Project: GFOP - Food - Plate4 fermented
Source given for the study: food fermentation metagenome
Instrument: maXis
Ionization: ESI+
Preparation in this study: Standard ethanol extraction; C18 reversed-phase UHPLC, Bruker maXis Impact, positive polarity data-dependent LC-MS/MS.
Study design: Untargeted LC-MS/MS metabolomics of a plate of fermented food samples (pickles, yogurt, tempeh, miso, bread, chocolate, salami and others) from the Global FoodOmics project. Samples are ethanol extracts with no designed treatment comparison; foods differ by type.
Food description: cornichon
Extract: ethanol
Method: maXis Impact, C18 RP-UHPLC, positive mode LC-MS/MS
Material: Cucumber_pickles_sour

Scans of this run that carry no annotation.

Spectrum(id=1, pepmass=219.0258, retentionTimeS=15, ions=[(119.035,78),(136.060,101),(148.061,1000),(149.064,99),(160.063,63),(176.094,59),(185.079,37),(202.105,104)])

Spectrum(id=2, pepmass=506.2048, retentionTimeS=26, ions=[(127.039,40),(145.049,49),(153.053,23),(199.042,1000),(200.044,115),(201.035,31),(203.053,22),(207.063,29),(251.090,48),(361.094,48),(365.102,29),(506.205,392)])

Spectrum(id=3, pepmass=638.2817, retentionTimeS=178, ions=[(177.054,65),(221.081,1000),(222.085,121),(302.218,64),(441.114,55),(579.206,231),(580.211,86),(581.214,73),(638.277,183)])

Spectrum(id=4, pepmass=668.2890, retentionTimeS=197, ions=[(251.091,420),(252.094,71),(540.000,50),(609.227,42),(622.029,1000),(623.029,168),(668.285,158)])

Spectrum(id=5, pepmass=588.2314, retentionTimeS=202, ions=[(160.061,107),(202.108,421),(203.113,80),(207.067,46),(220.119,1000),(221.120,111),(262.126,21),(382.172,71),(383.177,29),(588.230,819)])

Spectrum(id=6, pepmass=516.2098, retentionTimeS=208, ions=[(135.043,132),(136.050,22),(147.045,23),(148.061,268),(149.063,18),(153.057,13),(160.059,54),(202.108,203),(203.110,16),(220.068,17),(220.120,480),(221.120,40),(516.210,1000)])

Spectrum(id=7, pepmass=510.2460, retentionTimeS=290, ions=[(137.059,386),(203.178,56),(213.168,44),(216.063,46),(221.193,64),(231.174,198),(249.184,138),(277.180,1000),(278.183,189),(320.227,68),(351.217,475),(352.217,195),(353.223,61),(431.185,138),(432.184,51),(492.236,206)])

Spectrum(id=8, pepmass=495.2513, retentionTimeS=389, ions=[(120.966,73),(184.074,513),(195.003,144),(335.186,71),(335.258,185),(336.262,77),(357.238,45),(375.251,101),(397.149,42),(437.203,117),(453.172,82),(455.216,1000),(456.218,164),(471.184,343),(472.187,145)])

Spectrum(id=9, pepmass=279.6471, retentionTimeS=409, ions=[(86.097,135),(104.108,369),(112.990,295),(118.922,99),(125.000,238),(131.002,233),(136.932,217),(139.031,156),(149.012,127),(154.940,212),(162.946,191),(166.062,72),(172.951,150),(180.957,272),(184.073,1000),(190.962,77),(198.967,246),(210.968,92),(216.978,176),(228.980,133),(240.098,80),(258.042,86)])

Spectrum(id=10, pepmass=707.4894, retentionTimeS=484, ions=[(707.492,1000)])

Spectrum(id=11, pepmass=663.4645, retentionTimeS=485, ions=[(622.037,74),(663.467,1000)])

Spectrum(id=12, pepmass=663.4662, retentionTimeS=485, ions=[(622.031,121),(663.467,1000)])

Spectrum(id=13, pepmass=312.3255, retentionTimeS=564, ions=[(88.075,113),(312.325,1000)])

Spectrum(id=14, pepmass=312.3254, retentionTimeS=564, ions=[(88.075,133),(312.325,1000)])

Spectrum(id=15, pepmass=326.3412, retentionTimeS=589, ions=[(210.882,52),(233.899,73),(235.892,45),(238.880,112),(251.910,112),(284.293,62),(326.341,1000)])

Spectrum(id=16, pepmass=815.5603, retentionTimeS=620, ions=[(184.073,67),(186.125,53),(815.563,1000)])

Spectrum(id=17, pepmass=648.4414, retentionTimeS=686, ions=[(176.072,44),(648.439,1000)])

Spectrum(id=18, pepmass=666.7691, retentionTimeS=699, ions=[(132.987,108),(135.006,78),(652.096,86),(666.771,1000)])

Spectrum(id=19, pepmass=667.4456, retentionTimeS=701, ions=[(539.348,67),(651.774,62),(667.448,1000)])

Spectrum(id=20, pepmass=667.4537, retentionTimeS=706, ions=[(666.768,315),(667.105,191),(667.451,1000),(667.790,883)])

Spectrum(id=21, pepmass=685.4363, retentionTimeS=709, ions=[(685.436,1000),(685.648,5)])

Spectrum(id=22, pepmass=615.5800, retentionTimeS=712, ions=[(615.581,1000)])

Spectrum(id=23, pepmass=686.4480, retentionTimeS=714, ions=[(417.239,45),(452.294,45),(475.290,46),(670.780,80),(671.127,53),(671.455,40),(686.450,1000)])

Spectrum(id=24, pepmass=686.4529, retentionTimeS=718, ions=[(158.963,81),(559.515,122),(560.523,83),(597.381,67),(670.784,67),(684.443,55),(686.448,1000)])

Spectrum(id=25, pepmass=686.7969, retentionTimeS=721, ions=[(685.370,48),(685.434,355),(686.118,256),(686.454,405),(686.727,54),(686.797,1000),(687.135,864)])

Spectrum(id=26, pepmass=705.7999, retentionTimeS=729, ions=[(158.963,46),(423.260,61),(495.258,46),(690.125,88),(690.465,79),(690.807,67),(705.801,1000)])
